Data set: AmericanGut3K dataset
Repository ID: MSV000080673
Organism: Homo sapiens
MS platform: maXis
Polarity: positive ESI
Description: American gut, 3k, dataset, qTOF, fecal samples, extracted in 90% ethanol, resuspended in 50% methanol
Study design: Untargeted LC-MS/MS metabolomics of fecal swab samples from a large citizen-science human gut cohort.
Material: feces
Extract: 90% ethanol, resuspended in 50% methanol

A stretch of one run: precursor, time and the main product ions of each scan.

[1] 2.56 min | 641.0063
246.0006,31 277.9132,26 289.1471,36 417.0168,27 419.7316,32 457.8995,27 494.8695,32 520.0033,26 540.0230,28 582.2719,26 601.9374,39 602.0262,100 603.0267,38 622.0350,41

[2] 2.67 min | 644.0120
125.9815,5 248.9645,6 292.9429,6 334.0125,5 343.0168,7 384.0211,5 425.7480,7 481.7816,5 602.0182,12 606.9992,7 611.9883,5 640.9369,9 641.0057,20 644.0100,100

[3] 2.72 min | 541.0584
108.0429,4 116.0248,3 156.0096,48 157.0126,8 270.0619,3 271.0319,100 272.0339,12 273.0244,10 363.0102,4

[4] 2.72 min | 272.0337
92.0482,12 108.0433,14 116.0262,3 156.0102,100 157.0130,7 158.0065,5 272.0319,6

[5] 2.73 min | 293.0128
81.0659,5 123.1185,6 193.1067,7 202.1051,9 221.0323,6 223.1231,6 229.1534,6 235.0394,6 243.1456,5 245.0574,5 255.0174,5 274.9070,5 287.9081,6 293.0122,100

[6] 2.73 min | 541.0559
108.0416,2 116.0269,3 156.0103,51 157.0146,6 158.0051,4 271.0315,100 272.0327,15 273.0260,8

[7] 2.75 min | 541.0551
108.0473,3 156.0115,47 177.9746,2 209.0206,3 235.9865,3 239.1199,2 271.0309,100 272.0340,22 273.0262,4 274.0315,2 290.0141,2 347.9603,3 398.4589,3 422.0640,3

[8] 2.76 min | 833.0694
293.0117,100 294.0135,8 294.9556,7 295.0020,16 295.0265,12 327.0176,7 337.9294,7 481.9720,9 483.9248,7 563.0668,11 563.8853,7 585.4437,7 643.9606,7 761.3771,7

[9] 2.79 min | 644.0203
229.9260,29 315.0079,28 339.0015,26 343.1882,20 363.0217,22 528.9857,37 577.9466,23 578.9451,28 602.0278,100 603.0237,40 613.9854,26 637.9833,22 641.0025,78 642.0101,26

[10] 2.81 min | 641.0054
78.0818,37 157.1335,23 232.9464,24 274.9337,23 306.9398,22 308.6991,23 372.8744,18 405.0701,21 540.0223,21 561.2015,20 597.9908,24 602.0285,27 637.9767,25 641.0084,100

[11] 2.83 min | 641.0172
248.9222,53 259.1076,39 287.9466,45 334.9409,45 387.2715,51 452.0089,41 455.9771,87 473.0711,45 504.7994,53 507.8063,42 602.0225,100 603.0293,49 622.0246,55 637.9781,45

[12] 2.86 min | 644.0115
194.8754,5 363.9188,4 373.9570,5 548.9780,4 573.9667,5 581.7577,5 582.0364,5 602.0266,18 603.0311,9 609.1191,5 618.0410,5 623.0217,5 641.0084,29 644.0093,100

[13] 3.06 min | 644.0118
195.0982,8 212.9123,11 408.9170,10 477.7733,7 518.9968,6 540.0226,14 548.9735,7 572.3701,7 602.0087,9 623.1735,9 641.0065,18 641.5014,23 641.9966,7 644.0122,100

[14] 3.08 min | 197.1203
74.9329,44 125.9662,29 133.0989,100 135.1180,99 155.9705,30 161.0956,73 174.9670,19 176.0732,20 179.1075,81 186.0650,37

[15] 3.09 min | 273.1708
107.0374,7 124.8307,8 153.1291,12 156.0068,6 170.2095,5 212.9245,5 228.0914,5 228.9700,8 235.1240,4 240.1518,6 249.0287,10 268.0518,5 271.1522,5 273.1677,100

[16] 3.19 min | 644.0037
206.0269,5 228.8929,6 496.1311,6 512.2950,5 518.0184,5 519.3367,7 582.0215,8 597.0164,9 602.0209,6 621.8932,7 641.3022,14 641.4714,6 641.5150,19 644.0099,100

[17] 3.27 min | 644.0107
111.0215,5 178.0068,7 182.9653,5 252.8587,6 294.9369,5 296.9395,5 358.2437,7 407.8408,7 441.1000,5 575.9738,6 599.5977,7 602.0130,11 641.0027,18 644.0101,100

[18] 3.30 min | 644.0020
125.9891,7 212.8973,7 261.0069,12 371.0150,7 444.1509,7 446.7996,11 550.9733,7 562.0073,13 582.0128,9 595.9059,10 621.9427,7 641.0125,19 641.4940,26 644.0087,100

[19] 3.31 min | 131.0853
74.9287,5 86.0983,6 90.9047,4 91.0518,6 97.0041,7 99.0010,6 116.0642,6 122.0151,4 131.0840,100

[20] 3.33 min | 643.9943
173.0848,38 270.9459,33 288.9255,46 329.9701,37 337.0949,33 372.0822,33 438.1968,42 468.8540,37 504.8269,36 529.6988,47 602.0272,100 603.0192,31 615.7987,37 640.9990,65

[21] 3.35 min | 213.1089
95.0821,10 125.9821,6 129.9294,7 143.9961,10 182.1685,13 183.1339,18 194.9361,6 195.0981,6 213.1094,100

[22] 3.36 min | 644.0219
226.9637,38 229.9001,42 342.8810,29 357.2327,54 359.9273,57 461.1394,33 510.1581,41 542.0057,35 551.2745,39 555.1517,30 560.9454,30 602.0300,100 640.9903,45 642.0027,59

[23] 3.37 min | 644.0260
200.7655,38 203.0789,25 226.9572,24 263.3301,22 268.9300,23 300.1205,31 477.9879,26 505.8404,24 516.8765,29 537.1083,23 583.0096,23 602.0258,100 603.0262,25 641.3358,34

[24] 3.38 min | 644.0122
179.9356,6 234.9875,6 257.0051,5 289.9733,8 402.8664,7 474.7218,8 575.3878,5 582.0048,8 600.9839,5 602.0206,20 604.9836,5 641.0037,14 641.5091,20 644.0095,100

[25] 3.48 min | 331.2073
154.9366,3 195.0419,2 215.9813,2 253.0843,2 289.1080,4 301.0280,2 301.8161,2 305.9705,2 307.2138,2 329.1904,19 331.2089,100

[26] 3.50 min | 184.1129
95.0131,13 97.9663,20 105.0408,11 113.9606,12 125.9652,8 133.8243,9 143.0902,8 156.1367,100 157.1417,9 159.9650,16 160.0755,11 161.0969,44 171.0761,10 179.0957,8

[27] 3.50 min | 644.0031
136.9209,7 230.9400,10 261.9415,7 304.7893,8 305.3409,9 309.9780,8 376.8441,7 402.7217,7 538.9607,9 602.0359,7 617.9616,10 624.8533,7 642.0006,8 644.0093,100

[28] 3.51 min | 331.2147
153.0000,84 166.8646,31 213.0374,39 219.8727,32 233.9343,37 247.2437,47 267.0432,48 273.1946,58 281.0668,42 307.1968,32 329.1849,100

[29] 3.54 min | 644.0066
161.0893,9 200.0166,11 283.9518,12 315.0150,12 346.8848,8 366.0953,8 419.9480,8 449.9940,11 577.2304,11 601.2237,10 603.0215,18 640.9996,21 641.4883,8 644.0052,100

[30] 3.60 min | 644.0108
163.1264,10 178.9304,9 201.9680,10 332.0930,10 446.5290,9 492.8203,10 568.5886,13 596.7742,9 602.0118,13 606.0156,10 641.0015,18 641.5027,9 641.7741,9 644.0062,100

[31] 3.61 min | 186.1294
75.0246,5 80.9990,5 99.0609,9 116.9767,8 121.0744,6 127.0918,12 145.1012,23 161.9699,5 163.0800,4 163.1140,100 164.1150,4 181.1287,27 181.9480,10 182.1232,6

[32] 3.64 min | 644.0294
144.0550,53 205.0029,53 375.9827,55 406.9282,66 471.4386,62 475.9633,55 518.9527,98 547.9789,60 602.0383,100 604.9753,55 620.1003,51 621.9572,60 622.0311,57 641.0044,85

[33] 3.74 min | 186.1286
75.0231,9 116.0629,7 126.9656,6 127.0677,8 127.0940,13 144.0641,9 145.1033,28 156.0574,6 163.1169,100 163.9373,7 169.0904,7 181.1250,52 181.9531,6 186.1300,24

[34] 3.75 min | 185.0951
75.0243,15 85.0463,10 97.9582,11 117.9749,8 125.0586,8 127.0868,9 145.1055,21 157.9992,8 158.1480,12 160.9773,8 163.1150,100 173.0421,8 177.0182,8 181.1241,32

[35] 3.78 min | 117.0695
115.0503,52 117.0702,100

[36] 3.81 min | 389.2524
133.0087,11 133.0835,9 178.9308,10 248.9805,9 261.2220,10 266.0442,9 299.1048,15 326.9864,8 337.1667,10 356.0581,13 360.0123,14 369.6694,10 387.2333,13 389.2524,100

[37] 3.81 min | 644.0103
154.9394,6 168.9790,8 190.9444,7 321.2141,7 337.2124,7 340.9070,7 365.0103,6 369.9154,6 378.9877,8 395.1134,7 602.0223,10 641.0101,20 641.5212,7 644.0083,100

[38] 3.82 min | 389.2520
149.0087,5 160.0052,5 171.1177,6 192.8925,4 225.8853,5 261.0818,4 283.2644,4 294.9662,5 338.7437,4 360.0085,5 368.9970,5 371.2278,4 387.2823,8 389.2502,100

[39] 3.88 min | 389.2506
148.8777,6 167.0141,3 206.9280,5 234.1427,3 246.9240,4 260.9887,4 273.1689,3 286.1709,4 300.0960,4 308.1551,4 348.9966,4 387.0940,4 387.2363,15 389.2500,100

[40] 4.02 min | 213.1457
84.9603,10 144.0002,10 170.9151,5 170.9824,7 187.0238,5 213.1438,100

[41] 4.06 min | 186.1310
107.0489,5 127.0929,27 135.0818,6 141.9902,6 145.1048,35 146.1037,9 151.0636,6 155.9791,5 161.0973,10 163.1137,100 181.0150,7 181.1243,67 181.9524,11 186.1283,37

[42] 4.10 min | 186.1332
75.0256,8 79.0186,5 103.0540,3 123.0974,4 127.0917,18 141.0385,4 145.1026,28 146.1064,3 163.1140,100 163.9522,3 164.1191,5 167.1447,6 181.1251,28 182.1277,5

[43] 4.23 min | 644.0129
103.0747,10 203.1685,9 217.1197,10 252.0211,8 269.9676,11 310.8649,8 354.9572,9 395.9658,14 444.4985,12 567.2538,8 603.0229,9 641.0018,13 641.5419,14 644.0109,100

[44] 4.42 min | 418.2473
183.1150,77 198.1207,60 207.1414,67 283.1384,87 284.9035,73 331.0962,87 331.9988,90 338.9872,100 348.0249,67 349.9012,87 371.2387,70 372.2285,73 375.0306,83 415.8432,83

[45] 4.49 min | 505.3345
89.0545,3 131.0019,3 169.0201,4 233.1358,3 233.1889,4 255.0283,3 337.0627,3 361.7135,3 397.7809,2 415.1649,3 441.1860,2 474.0598,3 486.9167,3 505.3332,100

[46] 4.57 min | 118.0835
98.9905,4 118.0843,100

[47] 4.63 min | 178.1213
119.0490,14 120.0526,6 121.0511,5 135.0797,4 135.1166,5 136.9291,4 146.9258,7 148.0830,4 153.9321,5 155.9772,4 178.1225,100

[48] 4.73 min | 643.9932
119.9906,61 136.0056,65 163.0334,57 189.0278,80 269.0446,57 506.7274,57 510.9727,54 544.2832,67 551.0608,65 557.5084,91 579.9464,65 602.0157,100 602.0637,61 614.9456,57

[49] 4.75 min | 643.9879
144.9888,100 197.0132,70 213.1384,50 226.9494,50 245.1390,80 341.1098,52 521.1298,60 523.0131,55 527.7194,60 529.0015,70 534.9893,63 545.0423,87 567.2150,70 641.0137,92

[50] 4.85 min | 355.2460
81.0689,7 225.1838,5 225.8955,7 229.1237,8 241.9500,6 250.8933,10 255.1574,5 280.8497,6 288.9130,7 327.0039,8 331.3025,8 332.2844,6 338.8614,8 355.2437,100

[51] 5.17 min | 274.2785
194.1127,45 211.2292,26 238.2531,32 254.8828,57 255.1718,63 256.2643,100

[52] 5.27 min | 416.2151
83.0488,2 119.0841,100 120.0885,10 129.0530,4 135.0788,15 136.0838,3 416.2127,5

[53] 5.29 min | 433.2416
79.0550,2 81.0303,2 119.0847,100 120.0873,7 127.0373,2 129.0543,4 133.0633,5 135.0796,42 147.0633,4 153.0893,3 159.0727,3 281.1378,15 415.2119,28 416.2108,7

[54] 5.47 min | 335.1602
107.0849,6 111.1126,8 125.0164,8 146.0664,10 149.0871,5 170.0664,5 199.1132,5 269.1931,7 277.1836,6 285.0341,6 292.3305,8 313.0320,5 333.1991,4 335.1602,100

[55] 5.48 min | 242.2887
85.1007,63 86.1045,76 123.1152,66 142.9500,100 223.1689,58

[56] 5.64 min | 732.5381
116.9197,44 117.0909,100 133.9671,42 218.9189,42 233.1838,49 234.1906,56 237.0556,44 259.1671,45 261.9880,44 295.0583,42 310.8216,58 605.2356,69 670.0177,55 691.0152,55

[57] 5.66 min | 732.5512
101.0935,41 117.0921,78 173.0023,31 175.1311,54 349.2205,38 554.9764,28 566.8625,31 643.8692,29 690.8895,36 693.9595,32 711.0764,31 715.5282,71 716.4992,33 732.5408,100

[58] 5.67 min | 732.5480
117.0872,53 127.0126,28 133.9703,24 175.1330,27 177.1396,42 233.1788,39 328.9505,25 347.9819,32 359.1397,35 417.0340,29 558.0162,25 620.1421,25 729.9563,26 732.5543,100

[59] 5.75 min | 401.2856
133.9702,18 157.0221,8 207.0797,7 212.9192,8 226.1317,10 232.9663,8 245.9376,9 255.0318,8 289.1790,9 297.1749,17 312.2062,8 357.0103,13 376.9901,11 401.2865,100

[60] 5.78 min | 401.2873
113.9581,6 124.9414,7 228.9985,6 295.8967,6 342.9986,5 356.1596,5 365.2828,5 373.9633,6 376.9967,7 382.0023,6 388.0222,10 395.8752,6 399.2425,6 401.2882,100

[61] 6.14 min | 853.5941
179.0780,6 185.0882,6 186.1308,6 226.9463,7 291.9650,8 312.1574,6 338.1312,8 390.2834,6 644.0129,7 655.0312,6 811.0364,6 812.9929,6 851.0729,7 853.5857,100

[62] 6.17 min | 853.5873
86.0945,4 299.0082,4 321.1432,5 343.1883,4 401.2354,5 421.2296,6 557.4070,7 701.7125,4 719.0961,5 739.0027,6 800.0784,5 811.0367,4 826.2481,6 853.5887,100

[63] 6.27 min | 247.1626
118.0726,5 124.0274,7 124.0860,100 125.0824,8 148.0841,13 183.0577,5 191.9848,7 194.1332,6 206.1094,4 206.1354,5 221.1502,18 229.1510,7 235.7583,5

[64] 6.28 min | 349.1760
94.0919,12 121.0632,7 177.0166,8 182.9500,6 199.0669,9 199.1782,12 239.2043,11 270.1374,7 318.1450,11 329.2572,9 347.2110,5 347.3343,4 349.1788,100

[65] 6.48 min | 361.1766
188.9971,8 214.0954,11 247.1402,9 268.2779,10 270.9265,8 301.8514,6 323.7828,8 329.8641,8 332.7543,10 332.8712,6 341.2539,7 359.0929,7 359.1957,6 361.1766,100

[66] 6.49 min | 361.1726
91.0754,6 149.0563,9 163.0357,10 182.8654,7 195.1164,7 227.2024,7 229.1112,7 251.2339,13 342.0066,10 345.2025,5 359.2655,17 361.1764,100

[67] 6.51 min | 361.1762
77.0063,11 167.9147,6 193.1084,7 249.1762,8 320.8711,6 327.2643,14 331.0598,5 336.8886,5 343.3223,8 346.2634,7 359.1506,6 359.2032,15 359.2566,6 361.1756,100

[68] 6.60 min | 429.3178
199.0990,7 283.8807,6 324.3253,15 341.9193,11 383.7845,10 398.7555,7 427.3200,6 429.3161,100

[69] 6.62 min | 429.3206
85.0926,8 155.0193,7 184.0254,7 213.0086,7 252.1395,7 283.2725,9 311.2986,6 324.3153,12 325.3263,8 354.8351,7 395.1547,6 401.2485,13 427.3037,11 429.3237,100

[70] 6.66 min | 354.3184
109.0254,9 113.0781,21 131.0878,17 135.0811,11 141.1447,8 147.0831,31 170.0160,9 278.7803,12 301.2499,9 313.2874,34 331.2274,10 331.3002,100 332.2945,37 354.3162,36

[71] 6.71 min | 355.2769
75.0257,22 77.0042,6 86.1020,6 93.0370,9 131.0867,7 149.1006,8 209.1119,7 313.2865,7 314.2837,13 331.3001,100 332.2948,14 349.3272,7 353.2661,12 355.2791,34

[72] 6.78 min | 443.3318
124.9331,6 142.9449,5 199.0255,6 263.0172,6 274.8253,7 399.2280,12 400.1244,5 403.1547,6 406.9488,6 443.3324,100

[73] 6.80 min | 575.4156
156.0783,7 165.0857,5 174.0777,12 322.8932,5 349.1824,5 385.2113,6 414.0998,5 427.2248,6 433.0048,6 448.0163,5 481.2999,6 499.4184,8 575.4103,100

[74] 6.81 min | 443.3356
80.0532,6 87.0387,6 142.9500,7 153.9610,4 246.2672,3 313.9946,5 325.2393,4 346.1450,8 372.7789,4 411.3639,5 421.8706,4 424.3465,6 441.2274,6 443.3293,100

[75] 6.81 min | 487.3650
307.2616,5 353.1792,6 371.1839,14 373.1996,11 395.0479,5 437.1940,8 447.8061,5 485.4359,6 487.3588,100

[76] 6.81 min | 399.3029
123.1117,6 167.0630,5 170.0461,7 181.0786,5 244.8650,5 299.1645,8 304.8367,5 321.3227,6 329.8361,8 364.8327,7 367.0143,12 378.0025,11 397.2870,13 399.3065,100

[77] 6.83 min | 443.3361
120.9615,5 142.9460,3 271.1502,4 287.1431,4 309.1441,3 310.7777,3 393.8111,3 423.3678,4 439.4899,4 440.8286,5 440.9955,4 441.3250,5 443.3321,100

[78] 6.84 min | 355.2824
93.0354,11 94.0373,5 105.0375,5 109.1024,7 117.0693,8 124.9937,6 131.0827,13 147.0828,7 201.1645,6 217.0451,8 313.2946,15 331.3016,53 332.3023,13 355.2801,100

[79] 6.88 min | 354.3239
77.0027,34 81.0417,16 95.0088,11 99.0613,15 118.0757,13 125.0966,12 127.0750,13 129.0684,19 149.0895,13 192.0856,15 313.2929,21 331.3044,100 332.3022,14 352.1736,16

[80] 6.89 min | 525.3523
81.0299,11 87.0423,10 89.0582,16 133.0883,14 175.1357,9 177.1131,10 204.9180,9 327.2040,71 362.0435,12 509.4098,16 510.4077,11 523.2953,11 523.4391,11 525.3536,100

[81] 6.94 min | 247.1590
80.9460,5 83.0635,10 124.0854,100 125.0924,6 148.0910,7 157.0781,7 221.1271,8 221.1490,9

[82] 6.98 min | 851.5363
87.0472,11 90.0556,10 99.0786,8 184.0719,9 349.1894,7 458.2854,9 481.2895,7 544.3384,9 590.3586,7 747.4728,12 836.3738,6 847.3831,8 847.5869,23 851.5423,100

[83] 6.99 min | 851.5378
87.0425,15 162.0127,7 265.9391,7 326.0921,6 331.8777,9 403.9171,6 531.3296,7 805.5356,16 806.5385,13 810.0272,7 847.5331,8 847.5724,8 848.5848,6 851.5401,100

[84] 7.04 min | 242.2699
85.0994,100 127.1515,8 223.2054,13

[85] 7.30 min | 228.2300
84.0666,5 124.0839,8 228.2306,100

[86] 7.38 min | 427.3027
177.0613,7 203.1261,6 260.1126,7 382.8585,10 411.7372,8 425.2874,11 427.3029,100

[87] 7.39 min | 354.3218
75.0249,32 77.0039,13 95.0138,17 101.0412,17 111.0612,17 117.0732,15 131.0918,19 132.0880,14 147.0839,11 313.2946,23 331.3057,100 332.3020,31 349.3171,24 354.3185,38

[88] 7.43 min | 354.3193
75.0242,14 95.0146,27 101.0404,9 103.0558,10 117.0714,11 131.0668,9 131.0892,17 195.1263,10 313.2883,17 314.2921,16 331.3008,100 332.3004,30 349.3122,23 354.3188,58

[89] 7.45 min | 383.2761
111.0340,5 245.9927,6 264.2662,4 271.1629,5 322.8096,5 340.8123,4 343.2557,4 381.3273,16 383.2733,100

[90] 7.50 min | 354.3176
93.0339,10 95.0136,9 97.0987,11 113.0731,11 117.0714,15 131.0898,10 135.0793,8 310.3093,9 313.2907,14 331.2982,100 332.3011,21 333.2998,11 349.3121,13 354.3173,62

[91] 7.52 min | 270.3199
113.0620,100 121.0991,70 147.0761,58 203.8623,50 212.2090,73 227.0898,53 254.2337,55
